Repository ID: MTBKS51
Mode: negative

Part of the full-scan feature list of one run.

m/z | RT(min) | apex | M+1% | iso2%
777.288 | 5.83 | 2.2e1 | - | -
100.937 | 5.84 | 1.6e1 | - | -
142.947 | 5.84 | 5.1e0 | - | -
521.326 | 5.85 | 3.0e1 | - | -
678.160 | 5.85 | 1.1e1 | - | -
784.144 | 5.85 | 4.1e0 | - | -
825.311 | 5.86 | 6.1e0 | - | -
125.930 | 5.86 | 5.1e0 | - | -
523.344 | 5.87 | 2.7e1 | - | -
939.347 | 5.87 | 5.1e0 | - | -
206.975 | 5.88 | 2.4e1 | - | -
621.348 | 5.88 | 1.7e1 | - | -
179.104 | 5.89 | 1.6e1 | - | -
524.069 | 5.89 | 1.5e1 | - | -
820.263 | 5.89 | 6.1e0 | - | -
644.207 | 5.89 | 6.1e0 | - | -
117.932 | 5.89 | 1.5e1 | - | -
178.976 | 5.90 | 1.4e1 | - | -
103.925 | 5.92 | 1.6e1 | - | -
145.934 | 5.92 | 1.4e1 | - | -
427.152 | 5.93 | 2.4e1 | - | -
173.870 | 5.93 | 1.4e1 | - | -
469.774 | 5.93 | 4.1e0 | - | -
611.162 | 5.93 | 4.1e0 | - | -
836.314 | 5.94 | 2.3e1 | - | -
262.863 | 5.94 | 6.1e0 | - | -
640.084 | 5.94 | 5.1e0 | - | -
579.322 | 5.94 | 5.1e0 | - | -
851.322 | 5.95 | 3.7e1 | - | -
103.920 | 5.95 | 1.6e1 | - | -
133.014 | 5.95 | 9.1e0 | - | -
893.298 | 5.95 | 3.0e0 | - | -
677.145 | 5.95 | 2.1e1 | - | -
681.327 | 5.95 | 5.1e0 | - | -
835.333 | 5.97 | 4.2e1 | - | -
134.990 | 5.97 | 1.5e1 | - | -
633.258 | 5.97 | 1.4e1 | - | -
118.993 | 5.97 | 1.1e1 | - | -
534.034 | 6.00 | 4.3e1 | - | -
1062.130 | 6.00 | 2.1e1 | - | -
889.238 | 6.00 | 9.1e0 | - | -
1454.303 | 6.00 | 4.9e1 | - | -
1105.085 | 6.00 | 4.1e1 | 61 | -
992.184 | 6.00 | 4.1e1 | - | -
290.989 | 6.00 | 3.7e1 | - | -
449.059 | 6.00 | 3.6e1 | - | -
1014.260 | 6.00 | 3.6e1 | - | -
508.094 | 6.00 | 2.9e1 | - | -
1045.097 | 6.00 | 2.0e1 | - | -
692.946 | 6.00 | 2.0e1 | - | -
533.037 | 6.00 | 2.0e1 | - | -
1503.240 | 6.01 | 2.3e1 | 100 | -
1079.076 | 6.01 | 1.9e1 | - | -
720.947 | 6.01 | 1.7e1 | - | -
603.998 | 6.01 | 1.6e1 | - | -
764.109 | 6.01 | 1.5e1 | - | -
446.095 | 6.01 | 1.4e1 | - | -
1156.266 | 6.01 | 1.0e1 | - | -
1003.322 | 6.01 | 1.0e1 | - | -
877.268 | 6.01 | 1.0e1 | - | -
571.034 | 6.02 | 5.2e1 | - | -
971.210 | 6.02 | 4.9e1 | - | -
984.253 | 6.02 | 4.7e1 | - | -
1500.245 | 6.02 | 4.4e1 | - | -
544.092 | 6.02 | 4.1e1 | - | -
926.167 | 6.02 | 3.6e1 | - | -
137.008 | 6.02 | 3.5e1 | - | -
1499.277 | 6.02 | 3.4e1 | - | -
1456.286 | 6.02 | 3.0e1 | - | -
627.981 | 6.02 | 2.7e1 | - | -
1061.121 | 6.02 | 2.4e1 | - | -
722.947 | 6.02 | 1.7e1 | - | -
496.096 | 6.03 | 5.0e1 | - | -
336.035 | 6.03 | 3.2e1 | - | -
844.078 | 6.03 | 3.1e1 | - | -
179.885 | 6.03 | 2.9e1 | - | -
626.986 | 6.03 | 2.9e1 | - | -
1017.119 | 6.03 | 2.4e1 | - | -
1491.246 | 6.03 | 2.2e1 | - | -
1028.139 | 6.03 | 2.1e1 | - | -
1104.078 | 6.03 | 2.1e1 | - | -
519.085 | 6.03 | 1.6e1 | - | -
997.163 | 6.03 | 1.6e1 | - | -
572.049 | 6.04 | 4.1e1 | - | -
874.268 | 6.04 | 3.8e1 | - | -
226.875 | 6.04 | 2.8e1 | - | -
474.980 | 6.04 | 2.4e1 | - | -
601.993 | 6.04 | 1.2e1 | - | -
993.188 | 6.05 | 5.0e1 | - | -
152.897 | 6.05 | 3.8e1 | - | -
449.071 | 6.05 | 3.1e1 | - | -
478.742 | 6.05 | 2.4e1 | - | -
598.013 | 6.05 | 1.6e1 | - | -
183.013 | 6.05 | 1.6e1 | - | -
805.313 | 6.05 | 1.5e1 | - | -
549.032 | 6.05 | 2.9e1 | - | -
371.112 | 6.05 | 2.8e1 | - | -
341.105 | 6.05 | 2.2e1 | - | -
476.325 | 6.06 | 3.6e1 | - | -
103.920 | 6.06 | 1.1e1 | - | -
521.330 | 6.07 | 2.0e1 | - | -
545.017 | 6.07 | 1.4e1 | - | -
183.018 | 6.08 | 1.8e1 | - | -
469.779 | 6.09 | 6.1e0 | - | -
619.320 | 6.10 | 2.0e1 | - | -
643.008 | 6.10 | 1.4e1 | - | -
520.327 | 6.11 | 8.1e0 | - | -
146.942 | 6.11 | 1.5e1 | - | -
620.313 | 6.12 | 1.1e1 | - | -
173.873 | 6.13 | 1.5e1 | - | -
579.355 | 6.14 | 5.1e0 | - | -
617.215 | 6.14 | 5.1e0 | - | -
429.174 | 6.15 | 5.0e1 | - | -
522.106 | 6.15 | 2.3e1 | - | -
206.972 | 6.15 | 1.9e1 | - | -
837.334 | 6.15 | 8.1e0 | - | -
225.113 | 6.16 | 3.9e1 | - | -
218.874 | 6.16 | 1.1e1 | - | -
118.994 | 6.16 | 1.1e1 | - | -
805.338 | 6.16 | 5.1e0 | - | -
562.334 | 6.17 | 1.0e1 | - | -
100.934 | 6.19 | 1.8e1 | - | -
661.241 | 6.19 | 8.1e0 | - | -
789.273 | 6.20 | 3.5e1 | - | -
117.931 | 6.20 | 1.8e1 | - | -
691.079 | 6.20 | 1.4e1 | - | -
642.110 | 6.20 | 1.0e1 | - | -
821.314 | 6.21 | 5.7e1 | - | -
551.174 | 6.21 | 4.8e1 | 38 | -
888.193 | 6.21 | 8.1e0 | - | -
137.010 | 6.22 | 4.8e1 | - | -
822.320 | 6.24 | 3.0e1 | 42 | -
112.990 | 6.24 | 1.1e1 | - | -
653.349 | 6.24 | 4.1e0 | - | -
145.934 | 6.25 | 1.5e1 | - | -
469.773 | 6.25 | 5.1e0 | - | -
618.290 | 6.27 | 5.1e0 | - | -
162.985 | 6.27 | 1.9e1 | - | -
180.983 | 6.27 | 4.1e0 | - | -
127.869 | 6.28 | 6.1e0 | - | -
229.021 | 6.28 | 5.1e0 | - | -
144.924 | 6.29 | 1.4e1 | - | -
577.324 | 6.29 | 1.3e1 | - | -
522.336 | 6.29 | 1.2e1 | - | -
761.252 | 6.29 | 6.1e0 | - | -
117.925 | 6.30 | 1.5e1 | - | -
572.239 | 6.31 | 1.2e1 | - | -
469.168 | 6.32 | 2.5e1 | - | -
183.016 | 6.32 | 1.6e1 | - | -
174.878 | 6.32 | 1.4e1 | - | -
612.101 | 6.33 | 2.4e1 | - | -
690.082 | 6.33 | 1.4e1 | - | -
803.314 | 6.33 | 1.1e1 | - | -
637.148 | 6.33 | 1.1e1 | - | -
101.937 | 6.33 | 6.1e0 | - | -
757.238 | 6.33 | 5.1e0 | - | -
739.222 | 6.33 | 8.1e0 | - | -
675.260 | 6.35 | 3.1e1 | - | -
206.974 | 6.35 | 2.5e1 | - | -
218.871 | 6.35 | 1.3e1 | - | -
640.111 | 6.36 | 5.1e1 | - | -
179.108 | 6.36 | 3.7e1 | - | -
659.264 | 6.36 | 1.7e1 | - | -
757.037 | 6.36 | 9.1e0 | - | -
469.183 | 6.37 | 1.5e1 | - | -
133.014 | 6.37 | 1.2e1 | - | -
520.322 | 6.37 | 1.2e1 | - | -
112.985 | 6.37 | 9.1e0 | - | -
611.136 | 6.38 | 1.4e1 | - | -
439.031 | 6.38 | 2.1e1 | - | -
677.132 | 6.39 | 1.6e1 | - | -
638.114 | 6.39 | 6.1e0 | - | -
143.989 | 6.39 | 3.0e0 | - | -
217.859 | 6.40 | 9.1e0 | - | -
135.121 | 6.41 | 9.1e0 | - | -
162.897 | 6.41 | 5.1e0 | - | -
112.992 | 6.41 | 4.1e0 | - | -
100.934 | 6.42 | 2.4e1 | - | -
144.926 | 6.42 | 1.5e1 | - | -
605.340 | 6.43 | 3.3e1 | - | -
730.046 | 6.43 | 6.1e0 | - | -
593.336 | 6.43 | 5.1e0 | - | -
795.279 | 6.44 | 9.1e0 | - | -
203.050 | 6.44 | 4.1e0 | - | -
519.315 | 6.44 | 2.3e1 | - | -
206.971 | 6.45 | 2.4e1 | - | -
118.997 | 6.45 | 7.1e0 | - | -
569.173 | 6.45 | 4.1e0 | - | -
603.339 | 6.46 | 1.2e1 | - | -
886.455 | 6.46 | 4.1e0 | - | -
606.364 | 6.47 | 1.4e1 | - | -
125.931 | 6.47 | 6.1e0 | - | -
125.937 | 6.48 | 1.1e1 | - | -
115.922 | 6.49 | 3.5e1 | - | -
563.328 | 6.49 | 9.1e0 | - | -
545.325 | 6.50 | 1.4e1 | - | -
118.993 | 6.50 | 8.7e0 | - | -
125.872 | 6.50 | 8.1e0 | - | -
420.051 | 6.50 | 5.1e0 | - | -
492.095 | 6.51 | 3.6e1 | - | -
768.102 | 6.51 | 1.4e1 | - | -
151.924 | 6.51 | 6.1e0 | - | -
100.936 | 6.52 | 1.8e1 | - | -
178.977 | 6.52 | 1.0e1 | - | -
118.938 | 6.53 | 5.1e0 | - | -
235.930 | 6.54 | 1.1e1 | - | -
193.094 | 6.55 | 1.6e1 | - | -
521.312 | 6.55 | 8.1e0 | - | -
183.017 | 6.55 | 1.6e1 | - | -
181.124 | 6.56 | 1.0e1 | - | -
471.180 | 6.57 | 4.4e1 | 25 | -
187.984 | 6.57 | 7.1e0 | - | -
125.877 | 6.57 | 6.1e0 | - | -
104.934 | 6.57 | 5.1e0 | - | -
225.115 | 6.58 | 2.3e1 | - | -
174.877 | 6.58 | 1.2e1 | - | -
187.860 | 6.59 | 8.1e0 | - | -
577.326 | 6.59 | 8.1e0 | - | -
659.065 | 6.59 | 6.1e0 | - | -
779.338 | 6.59 | 6.1e0 | - | -
172.874 | 6.60 | 1.0e1 | - | -
150.912 | 6.60 | 5.1e0 | - | -
444.122 | 6.60 | 1.0e1 | - | -
352.855 | 6.61 | 8.1e0 | - | -
190.876 | 6.61 | 4.1e0 | - | -
492.100 | 6.62 | 3.0e1 | - | -
884.427 | 6.62 | 9.1e0 | - | -
179.108 | 6.63 | 1.0e1 | - | -
206.972 | 6.65 | 3.0e1 | - | -
180.900 | 6.65 | 6.1e0 | - | -
623.192 | 6.67 | 2.2e1 | - | -
200.857 | 6.67 | 5.1e0 | - | -
633.271 | 6.68 | 6.9e0 | - | -
145.929 | 6.69 | 1.8e1 | - | -
183.017 | 6.69 | 1.5e1 | - | -
162.983 | 6.69 | 1.2e1 | - | -
135.899 | 6.69 | 6.1e0 | - | -
601.272 | 6.70 | 2.1e1 | - | -
646.254 | 6.70 | 1.4e1 | - | -
534.058 | 6.71 | 3.1e1 | - | -
563.333 | 6.71 | 7.1e0 | - | -
744.231 | 6.71 | 6.9e0 | - | -
100.932 | 6.71 | 2.3e1 | - | -
190.927 | 6.71 | 1.3e1 | - | -
112.983 | 6.71 | 6.1e0 | - | -
118.936 | 6.73 | 9.1e0 | - | -
125.874 | 6.73 | 6.1e0 | - | -
134.895 | 6.73 | 5.1e0 | - | -
651.310 | 6.74 | 5.1e0 | - | -
619.327 | 6.75 | 1.4e1 | - | -
235.926 | 6.75 | 9.3e0 | - | -
352.851 | 6.75 | 7.1e0 | - | -
519.290 | 6.76 | 6.1e0 | - | -
523.197 | 6.76 | 3.0e0 | - | -
183.011 | 6.77 | 1.4e1 | - | -
172.876 | 6.77 | 6.1e0 | - | -
151.919 | 6.77 | 4.1e0 | - | -
492.099 | 6.78 | 2.8e1 | - | -
100.935 | 6.79 | 2.0e1 | - | -
134.985 | 6.79 | 1.2e1 | - | -
118.995 | 6.79 | 8.0e0 | - | -
544.319 | 6.79 | 7.1e0 | - | -
102.949 | 6.81 | 3.2e1 | - | -
162.982 | 6.81 | 1.9e1 | - | -
429.209 | 6.81 | 5.1e0 | - | -
206.979 | 6.82 | 2.2e1 | - | -
605.348 | 6.82 | 1.2e1 | - | -
125.930 | 6.82 | 9.1e0 | - | -
646.274 | 6.82 | 4.1e0 | - | -
172.876 | 6.83 | 6.1e0 | - | -
178.979 | 6.84 | 1.6e1 | - | -
146.939 | 6.85 | 2.1e1 | - | -
174.883 | 6.85 | 1.5e1 | - | -
187.981 | 6.85 | 1.0e1 | - | -
187.852 | 6.85 | 9.1e0 | - | -
125.878 | 6.85 | 6.1e0 | - | -
661.283 | 6.86 | 5.1e0 | - | -
100.937 | 6.87 | 1.9e1 | - | -
118.991 | 6.87 | 9.1e0 | - | -
441.236 | 6.88 | 8.1e0 | - | -
125.873 | 6.88 | 1.4e1 | - | -
127.867 | 6.88 | 7.8e0 | - | -
601.283 | 6.88 | 5.1e0 | - | -
144.927 | 6.91 | 1.8e1 | - | -
102.951 | 6.92 | 2.9e1 | - | -
178.980 | 6.92 | 1.3e1 | - | -
352.854 | 6.92 | 7.1e0 | - | -
118.996 | 6.92 | 4.1e0 | - | -
263.854 | 6.93 | 6.1e0 | - | -
469.793 | 6.93 | 4.1e0 | - | -
492.096 | 6.93 | 1.8e1 | - | -
162.985 | 6.93 | 1.6e1 | - | -
173.928 | 6.93 | 6.1e0 | - | -
101.934 | 6.94 | 1.0e1 | - | -
118.933 | 6.94 | 8.4e0 | - | -
677.132 | 6.95 | 1.2e1 | - | -
793.361 | 6.95 | 5.1e0 | - | -
206.973 | 6.96 | 3.5e1 | - | -
117.928 | 6.96 | 2.1e1 | - | -
125.873 | 6.96 | 9.1e0 | - | -
113.930 | 6.96 | 4.1e0 | - | -
183.017 | 6.97 | 9.1e0 | - | -
307.854 | 6.97 | 6.8e0 | - | -
206.976 | 6.98 | 2.4e1 | - | -
135.902 | 6.99 | 8.1e0 | - | -
162.894 | 6.99 | 4.1e0 | - | -
118.990 | 6.99 | 7.1e0 | - | -
441.215 | 6.99 | 6.1e0 | - | -
114.934 | 7.00 | 9.1e0 | - | -
165.909 | 7.01 | 6.1e0 | - | -
225.882 | 7.01 | 4.1e0 | - | -
126.939 | 7.01 | 3.0e0 | - | -
134.897 | 7.02 | 8.1e0 | - | -
115.920 | 7.03 | 3.3e1 | - | -
171.878 | 7.04 | 6.1e0 | - | -
479.107 | 7.04 | 3.0e0 | - | -
173.934 | 7.05 | 6.1e0 | - | -
178.984 | 7.06 | 1.1e1 | - | -
118.926 | 7.06 | 6.1e0 | - | -
162.985 | 7.08 | 2.4e1 | - | -
173.872 | 7.09 | 1.7e1 | - | -
144.921 | 7.09 | 1.5e1 | - | -
135.907 | 7.09 | 1.3e1 | - | -
101.938 | 7.09 | 9.1e0 | - | -
146.941 | 7.09 | 1.8e1 | - | -
677.125 | 7.09 | 9.1e0 | - | -
174.881 | 7.10 | 1.4e1 | - | -
218.864 | 7.11 | 1.4e1 | - | -
112.983 | 7.11 | 9.1e0 | - | -
171.926 | 7.11 | 5.7e0 | - | -
162.894 | 7.12 | 8.9e0 | - | -
307.858 | 7.12 | 3.0e0 | - | -
102.950 | 7.13 | 3.1e1 | - | -
125.929 | 7.14 | 1.3e1 | - | -
543.316 | 7.14 | 5.1e0 | - | -
137.009 | 7.15 | 4.8e1 | - | -
101.922 | 7.15 | 7.1e0 | - | -
731.352 | 7.15 | 5.1e0 | - | -
206.975 | 7.16 | 3.3e1 | - | -
218.869 | 7.17 | 1.5e1 | - | -
134.892 | 7.19 | 1.0e1 | - | -
145.932 | 7.20 | 1.9e1 | - | -
112.984 | 7.21 | 1.3e1 | - | -
136.894 | 7.21 | 4.1e0 | - | -
103.921 | 7.22 | 2.3e1 | - | -
178.974 | 7.22 | 1.2e1 | - | -
870.371 | 7.23 | 7.1e0 | - | -
114.933 | 7.25 | 1.1e1 | - | -
199.866 | 7.25 | 6.1e0 | - | -
144.925 | 7.26 | 1.6e1 | - | -
135.902 | 7.26 | 8.1e0 | - | -
100.933 | 7.27 | 2.7e1 | - | -
173.873 | 7.28 | 1.6e1 | - | -
187.865 | 7.28 | 5.1e0 | - | -
128.924 | 7.28 | 5.1e0 | - | -
425.080 | 7.28 | 3.0e0 | - | -
172.873 | 7.29 | 7.1e0 | - | -
187.984 | 7.29 | 7.1e0 | - | -
104.933 | 7.30 | 5.1e0 | - | -
117.927 | 7.31 | 2.1e1 | - | -
469.770 | 7.31 | 1.4e1 | - | -
151.927 | 7.31 | 5.5e0 | - | -
190.933 | 7.32 | 7.1e0 | - | -
127.874 | 7.32 | 5.6e0 | - | -
180.970 | 7.33 | 6.1e0 | - | -
135.899 | 7.33 | 4.1e0 | - | -
242.177 | 7.34 | 4.9e1 | - | -
172.866 | 7.35 | 8.2e0 | - | -
113.928 | 7.35 | 4.1e0 | - | -
161.896 | 7.35 | 3.0e0 | - | -
174.877 | 7.36 | 1.5e1 | - | -
225.898 | 7.36 | 5.1e0 | - | -
218.870 | 7.37 | 2.0e1 | - | -
146.938 | 7.37 | 2.0e1 | - | -
183.018 | 7.37 | 1.5e1 | - | -
492.093 | 7.37 | 9.1e0 | - | -
477.099 | 7.37 | 6.1e0 | - | -
183.012 | 7.38 | 1.3e1 | - | -
104.926 | 7.38 | 6.1e0 | - | -
128.932 | 7.40 | 4.1e0 | - | -
174.876 | 7.41 | 1.3e1 | - | -
171.933 | 7.41 | 8.1e0 | - | -
178.981 | 7.42 | 1.6e1 | - | -
242.173 | 7.42 | 3.4e1 | - | -
134.897 | 7.43 | 9.3e0 | - | -
148.904 | 7.43 | 3.0e0 | - | -
126.934 | 7.44 | 4.1e0 | - | -
144.925 | 7.45 | 2.6e1 | - | -
242.176 | 7.46 | 2.9e1 | - | -
601.270 | 7.46 | 5.1e0 | - | -
206.973 | 7.48 | 2.8e1 | - | -
114.946 | 7.48 | 7.5e0 | - | -
119.917 | 7.48 | 5.1e0 | - | -
144.922 | 7.49 | 2.0e1 | - | -
112.984 | 7.49 | 7.1e0 | - | -
171.929 | 7.49 | 4.1e0 | - | -
469.776 | 7.50 | 7.1e0 | - | -
134.987 | 7.51 | 1.8e1 | - | -
146.936 | 7.51 | 1.7e1 | - | -
478.096 | 7.51 | 3.0e0 | - | -
